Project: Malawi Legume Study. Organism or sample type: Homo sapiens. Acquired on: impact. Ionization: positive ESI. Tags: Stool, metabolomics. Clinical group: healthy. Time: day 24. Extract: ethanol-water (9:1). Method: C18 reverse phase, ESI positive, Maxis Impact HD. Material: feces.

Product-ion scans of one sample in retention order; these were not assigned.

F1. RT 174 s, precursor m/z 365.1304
144.981|78
165.102|82
182.086|114
227.061|88
257.094|137
327.944|78
329.100|78
337.188|98
340.899|114
365.135|1000

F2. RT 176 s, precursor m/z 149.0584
84.875|66
88.045|50
97.003|71
105.033|205
121.104|63
124.999|58
130.008|50
132.003|63
149.061|1000

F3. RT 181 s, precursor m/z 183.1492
79.023|77
125.078|146
131.975|135
141.956|189
144.977|74
156.138|1000
157.139|110
159.969|123
161.993|74
183.151|593

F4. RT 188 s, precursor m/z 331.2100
123.044|41
149.057|313
158.930|29
177.055|38
238.995|40
255.119|27
261.135|48
325.863|36
329.192|215
331.210|1000

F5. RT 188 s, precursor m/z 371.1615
162.048|84
177.026|71
265.046|67
271.999|61
274.925|61
315.007|63
326.005|67
347.077|65
362.013|59
371.163|1000

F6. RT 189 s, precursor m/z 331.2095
124.078|21
149.060|278
150.028|26
151.144|27
163.037|27
257.033|29
293.975|30
329.161|36
329.191|108
331.208|1000

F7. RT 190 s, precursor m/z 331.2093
149.039|23
149.060|204
163.029|21
189.046|19
210.901|20
272.233|20
311.191|38
329.164|31
329.193|87
331.208|1000

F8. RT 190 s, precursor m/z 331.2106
149.061|204
164.085|19
167.022|18
239.066|19
245.036|18
255.075|18
263.963|19
302.873|18
329.192|91
331.209|1000

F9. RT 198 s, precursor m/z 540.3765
185.163|185
215.138|1000
216.140|96
257.106|96
304.903|92
328.223|96
337.100|115
401.902|108
419.070|105
520.011|102

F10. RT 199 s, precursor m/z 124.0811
83.058|565
84.043|413
84.958|1000
97.027|565
108.041|500

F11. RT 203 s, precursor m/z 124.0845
79.053|68
84.935|68
97.000|82
107.059|50
117.997|76
124.085|1000

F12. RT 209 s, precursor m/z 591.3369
285.153|89
343.124|117
343.165|1000
344.168|242
383.060|120
392.881|117
450.737|92
466.197|95
466.227|159
525.859|92

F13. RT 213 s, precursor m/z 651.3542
263.138|149
264.141|146
276.139|321
333.084|97
337.105|1000
338.103|132
371.211|109
372.189|106
439.980|132
651.351|109

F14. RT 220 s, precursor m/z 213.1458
123.126|100
125.987|97
131.065|107
177.027|93
179.079|131
186.993|110
190.006|124
193.039|114
196.980|76
213.147|1000

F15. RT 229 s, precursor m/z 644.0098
87.053|79
266.019|91
289.156|79
325.115|82
397.304|129
493.414|79
524.047|111
592.680|79
597.316|111
644.010|1000

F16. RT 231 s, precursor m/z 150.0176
80.979|793
93.068|1000
121.071|655
123.045|1000
126.968|586
131.966|862
132.002|827
137.028|552
141.991|655

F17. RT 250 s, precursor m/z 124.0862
111.039|91
124.087|1000

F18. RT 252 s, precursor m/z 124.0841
81.069|76
83.060|86
84.956|70
98.015|65
124.085|1000

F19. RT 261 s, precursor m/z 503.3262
136.075|70
138.025|67
140.156|70
200.070|70
293.361|76
314.100|63
357.281|65
392.022|72
483.358|109
503.319|1000

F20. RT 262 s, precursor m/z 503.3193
116.069|89
202.215|82
257.069|82
400.977|89
408.127|89
440.767|82
459.290|104
477.068|114
490.850|89
503.318|1000

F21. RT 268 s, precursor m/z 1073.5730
199.095|184
213.110|594
217.107|230
218.112|163
231.124|1000
232.126|147
255.232|257
273.241|166
345.141|144
377.180|321

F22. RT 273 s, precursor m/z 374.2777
159.116|70
213.165|64
227.178|60
239.180|113
245.154|103
254.204|76
337.254|74
355.264|1000
356.267|368
374.276|106

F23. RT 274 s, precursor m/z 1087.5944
111.042|75
213.112|618
214.115|77
231.122|1000
232.128|73
255.233|150
341.163|90
377.180|182
378.183|80
523.241|104

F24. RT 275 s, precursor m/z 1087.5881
129.053|87
213.112|637
214.115|170
231.122|1000
232.125|206
239.092|141
255.233|141
257.107|87
273.244|85
377.183|195

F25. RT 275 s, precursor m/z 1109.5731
111.041|69
170.026|65
213.111|85
231.126|70
354.986|51
441.286|90
545.217|87
691.279|111
963.507|65
1109.570|1000

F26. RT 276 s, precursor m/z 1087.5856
111.043|153
213.114|772
231.121|1000
255.229|139
257.107|122
273.245|150
342.173|126
377.179|401
378.187|119
487.218|126

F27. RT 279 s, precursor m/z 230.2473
159.996|54
163.043|79
166.003|70
212.240|54
213.088|63
219.017|73
221.020|85
230.250|1000

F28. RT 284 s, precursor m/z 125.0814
84.959|1000
116.975|124

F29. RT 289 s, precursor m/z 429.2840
123.078|67
125.048|67
155.146|81
178.016|83
179.017|69
179.105|74
207.181|94
303.144|69
427.167|106
429.283|1000

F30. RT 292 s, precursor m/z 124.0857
83.059|51
98.097|55
107.062|49
124.088|1000

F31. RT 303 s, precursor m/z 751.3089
173.062|60
243.032|73
296.263|68
323.991|72
337.107|77
365.143|62
437.194|1000
438.197|424
439.198|116
687.930|68

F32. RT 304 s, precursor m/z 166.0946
84.959|420
85.035|87
102.970|102
109.100|57
124.088|1000
125.091|120
125.985|72
143.997|126
151.013|84
166.096|333

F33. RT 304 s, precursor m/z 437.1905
110.976|78
123.116|87
337.094|66
350.990|73
377.051|97
407.967|83
415.996|66
419.353|68
435.238|109
437.193|1000

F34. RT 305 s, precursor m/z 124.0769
84.960|1000
107.062|783

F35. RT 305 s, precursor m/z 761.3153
227.116|113
297.126|116
299.141|807
300.142|183
475.172|1000
476.180|220
491.106|86
545.960|94
584.261|126
759.296|105

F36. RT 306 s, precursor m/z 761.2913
225.154|91
240.118|102
241.135|102
299.141|1000
300.141|192
402.104|106
475.171|522
476.181|114
636.505|82
676.023|87

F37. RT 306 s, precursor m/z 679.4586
99.996|80
162.146|85
241.088|70
378.096|90
536.456|80
561.078|80
581.341|70
586.909|73
676.531|73
679.458|1000

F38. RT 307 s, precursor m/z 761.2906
211.115|61
213.270|58
239.119|78
240.126|50
297.118|53
299.141|1000
300.145|118
475.170|410
476.168|61
733.758|55

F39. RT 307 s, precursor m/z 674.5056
100.073|289
117.090|394
139.038|317
233.169|317
387.382|289
587.003|298
622.749|289
657.479|346
672.157|346
674.498|1000

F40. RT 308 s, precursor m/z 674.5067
117.090|424
233.179|254
240.179|347
291.224|407
380.808|313
527.050|339
641.209|254
652.963|246
657.478|458
674.512|1000

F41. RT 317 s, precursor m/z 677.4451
117.088|136
154.942|89
175.119|82
185.964|95
291.221|89
318.004|101
471.207|123
539.529|95
675.397|89
677.443|1000

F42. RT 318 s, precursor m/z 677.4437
239.048|78
241.920|81
367.176|75
436.265|72
449.284|114
499.443|70
588.160|81
674.499|70
675.299|70
677.449|1000

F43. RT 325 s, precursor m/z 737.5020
129.101|8
164.071|11
198.119|8
466.034|9
505.318|9
510.576|12
685.031|10
715.066|9
734.558|18
737.504|1000

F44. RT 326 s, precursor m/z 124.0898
100.940|25
124.086|1000

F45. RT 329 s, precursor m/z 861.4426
83.044|95
197.023|83
293.114|101
301.223|89
383.267|89
401.293|122
639.106|86
732.899|122
787.280|83
861.450|1000

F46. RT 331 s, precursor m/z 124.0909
83.058|1000

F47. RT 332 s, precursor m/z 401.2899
306.284|107
325.017|76
328.255|71
353.133|76
355.751|86
364.295|81
366.311|71
384.315|214
399.247|81
401.290|1000

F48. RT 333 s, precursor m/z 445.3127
131.050|103
269.183|103
273.004|70
279.243|82
308.234|100
380.397|79
413.703|85
427.841|91
443.342|70
445.313|1000

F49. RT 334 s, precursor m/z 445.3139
140.041|89
331.216|92
340.113|171
353.232|82
366.422|86
382.067|92
402.197|89
426.518|82
443.123|110
445.315|1000

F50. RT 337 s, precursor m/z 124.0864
84.045|38
124.086|1000

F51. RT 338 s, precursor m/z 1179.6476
155.141|68
283.189|112
302.200|55
441.277|299
587.332|90
615.304|98
761.364|170
907.414|83
925.415|62
1179.653|1000

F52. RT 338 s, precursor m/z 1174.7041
131.048|206
283.188|1000
284.194|243
301.198|323
441.283|233
442.279|228
615.311|281
761.356|418
907.401|265
1033.585|307

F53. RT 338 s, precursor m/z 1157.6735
129.056|199
155.144|156
255.228|121
257.101|80
283.190|677
301.201|1000
302.207|116
303.201|65
447.260|203
593.322|94

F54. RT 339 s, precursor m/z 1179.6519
129.056|245
284.207|136
301.197|190
303.987|122
441.281|197
521.600|126
594.312|133
761.349|384
1034.600|122
1179.658|1000

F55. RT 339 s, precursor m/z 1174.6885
147.066|191
155.147|206
239.165|141
283.190|781
301.200|1000
447.253|216
463.242|166
593.322|141
638.976|150
755.384|144

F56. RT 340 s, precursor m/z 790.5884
117.091|345
175.128|172
205.089|167
212.996|161
317.043|201
370.125|161
465.274|172
670.740|172
707.757|247
790.585|1000

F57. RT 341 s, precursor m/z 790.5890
117.090|799
164.920|171
184.073|433
233.180|281
291.216|195
465.280|213
524.379|171
612.893|183
756.941|171
790.592|1000

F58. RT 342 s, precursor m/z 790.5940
168.040|283
169.044|293
171.063|348
175.136|348
251.190|283
299.114|293
339.358|315
714.471|348
729.082|370
790.593|1000

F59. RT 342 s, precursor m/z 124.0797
123.054|36
123.090|137
124.028|33
124.086|1000

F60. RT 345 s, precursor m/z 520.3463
115.960|127
164.934|105
184.073|1000
246.981|142
278.141|99
283.152|105
339.232|93
362.918|96
369.923|102
405.202|148

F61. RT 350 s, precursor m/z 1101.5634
169.088|121
213.108|216
231.124|1000
288.918|95
309.112|86
401.281|127
522.709|102
586.757|105
755.048|105
1008.529|102

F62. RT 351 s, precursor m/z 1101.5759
85.063|123
213.112|447
214.116|87
231.124|1000
371.168|85
377.183|125
383.281|142
529.333|85
539.227|130
775.436|102

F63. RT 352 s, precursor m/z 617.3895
244.928|391
245.935|732
265.943|453
267.944|360
269.935|341
373.967|426
475.994|399
477.987|384
540.007|1000
617.389|961

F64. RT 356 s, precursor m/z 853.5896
202.033|45
350.276|49
355.275|45
360.312|45
507.765|59
820.195|42
849.640|68
850.632|53
851.938|57
853.586|1000

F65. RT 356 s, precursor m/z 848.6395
97.067|593
117.090|1000
175.133|518
184.077|537
229.026|500
325.891|500
349.255|667
500.185|482
610.939|500
631.271|574

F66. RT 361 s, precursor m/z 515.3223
78.040|42
109.103|40
129.057|48
333.304|42
334.295|42
341.324|62
375.042|41
457.135|41
459.277|52
515.319|1000

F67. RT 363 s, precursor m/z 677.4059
184.069|66
184.124|80
365.142|139
475.260|68
515.328|66
540.731|68
635.250|66
664.637|78
673.454|94
677.408|1000

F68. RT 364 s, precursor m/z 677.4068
290.121|120
365.134|123
366.127|120
603.819|116
620.287|96
627.006|100
657.024|100
659.197|103
674.486|110
677.403|1000

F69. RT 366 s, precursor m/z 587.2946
180.103|336
240.128|106
297.127|120
299.139|1000
300.143|235
301.156|696
329.037|97
343.169|217
466.238|113
587.288|196

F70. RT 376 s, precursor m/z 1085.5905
85.028|166
85.065|198
104.103|212
129.048|172
147.066|215
213.114|1000
231.127|771
232.123|344
341.165|338
539.243|255

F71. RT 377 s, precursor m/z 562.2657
208.942|104
213.020|107
292.152|104
293.170|107
353.043|107
457.249|117
507.677|104
529.008|110
547.637|123
562.262|1000

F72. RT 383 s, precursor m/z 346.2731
202.062|59
208.970|43
216.011|49
261.902|51
279.152|59
302.130|64
317.148|45
327.203|55
327.375|47
346.270|1000

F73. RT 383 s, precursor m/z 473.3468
85.027|144
98.985|106
286.249|72
290.166|68
292.082|68
310.157|65
368.193|61
470.325|174
471.334|93
473.348|1000

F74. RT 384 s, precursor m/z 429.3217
85.077|45
195.969|37
221.024|52
224.787|45
226.932|35
261.923|43
354.186|40
358.267|49
427.237|80
429.319|1000

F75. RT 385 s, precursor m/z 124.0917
83.061|1000
84.043|931

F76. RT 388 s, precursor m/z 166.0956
84.957|185
85.963|53
124.088|1000
125.079|69
125.093|66
125.985|90
147.083|50
148.087|61
150.066|48
166.095|852

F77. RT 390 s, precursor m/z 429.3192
140.028|73
156.048|73
158.963|73
165.090|124
320.884|81
349.182|78
369.213|73
407.977|88
427.349|127
429.322|1000

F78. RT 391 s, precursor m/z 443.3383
82.943|64
89.058|51
111.056|64
123.035|62
135.115|57
155.013|110
200.983|59
337.104|51
441.366|55
443.336|1000

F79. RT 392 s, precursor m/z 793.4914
129.107|61
184.070|106
415.983|50
448.216|50
496.249|57
690.354|55
701.486|55
747.477|97
748.509|61
793.498|1000

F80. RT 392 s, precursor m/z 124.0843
95.078|19
124.087|1000

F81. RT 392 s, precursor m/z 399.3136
80.023|53
85.030|209
158.986|51
168.047|55
269.040|57
309.306|51
342.266|69
349.965|65
356.301|71
399.311|1000

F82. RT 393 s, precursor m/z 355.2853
83.084|127
90.975|70
116.073|93
117.950|70
184.075|68
284.114|65
298.090|62
331.305|122
331.718|65
355.287|1000

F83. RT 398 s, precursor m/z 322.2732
99.077|76
115.962|62
141.994|88
235.136|68
247.753|65
265.134|74
286.695|125
305.268|85
322.270|1000

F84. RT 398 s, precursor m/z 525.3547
133.088|152
184.073|330
186.122|158
341.307|655
421.283|158
471.393|134
510.412|143
522.361|140
523.360|217
525.354|1000

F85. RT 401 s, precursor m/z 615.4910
89.060|982
133.087|727
151.078|283
164.927|292
221.143|349
310.941|283
415.257|1000
597.456|453
598.470|387
615.489|698

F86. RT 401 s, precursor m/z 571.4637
89.058|266
133.087|365
149.050|119
177.110|221
371.234|1000
372.241|131
483.233|115
552.331|106
553.441|330
571.465|410

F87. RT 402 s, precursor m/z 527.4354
89.061|183
133.086|202
177.111|129
327.199|1000
328.206|123
341.308|281
509.406|206
525.360|171
525.860|263
527.442|179

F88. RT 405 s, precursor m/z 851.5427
143.119|81
148.000|68
168.038|61
211.093|61
421.180|66
582.223|83
585.295|68
805.536|98
848.600|110
851.534|1000

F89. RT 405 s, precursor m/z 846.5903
87.042|956
233.181|295
261.182|322
352.935|312
530.356|303
689.438|250
747.531|330
805.537|312
806.542|277
846.583|1000

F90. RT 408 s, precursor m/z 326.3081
81.068|75
83.085|44
109.100|102
112.991|47
186.205|44
189.048|52
197.192|51
307.286|56
308.219|62
326.311|1000

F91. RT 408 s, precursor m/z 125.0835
83.059|98
84.061|189
84.960|110
107.063|157
120.982|98
125.081|1000

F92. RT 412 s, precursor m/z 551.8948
81.072|650
114.091|500
117.091|1000
154.074|500
175.131|683
200.957|583
291.218|733
342.236|817
468.224|533
549.312|683

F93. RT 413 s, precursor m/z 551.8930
81.030|597
116.071|507
117.091|1000
129.100|478
155.007|507
184.075|492
233.178|478
508.981|627
519.319|492
531.035|507

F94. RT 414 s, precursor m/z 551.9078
117.091|500
157.127|287
186.127|532
207.163|319
215.145|1000
233.172|479
273.193|447
337.101|351
380.128|447
406.275|436

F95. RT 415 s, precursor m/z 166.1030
81.041|66
102.969|78
122.062|51
124.089|1000
125.083|143
138.975|63
148.126|63
149.062|84

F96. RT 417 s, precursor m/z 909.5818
528.935|69
665.231|55
677.379|65
863.584|148
864.574|91
889.237|63
905.079|61
905.639|122
906.621|77
909.583|1000

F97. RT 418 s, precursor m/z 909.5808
300.156|59
706.088|67
733.188|62
814.481|54
864.519|57
865.588|49
898.454|51
904.628|67
905.612|83
909.586|1000

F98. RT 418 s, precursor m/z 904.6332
87.043|1000
204.127|597
255.160|645
289.089|516
426.922|468
428.271|484
461.162|661
611.171|532
863.577|823
904.630|774

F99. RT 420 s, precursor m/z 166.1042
81.042|104
84.963|52
107.061|84
107.087|94
124.086|1000
125.070|62
137.079|65
150.020|78

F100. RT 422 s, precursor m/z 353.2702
121.101|62
127.078|62
180.108|55
184.074|199
218.921|64
221.186|55
338.345|118
351.174|76
351.231|318
353.271|1000
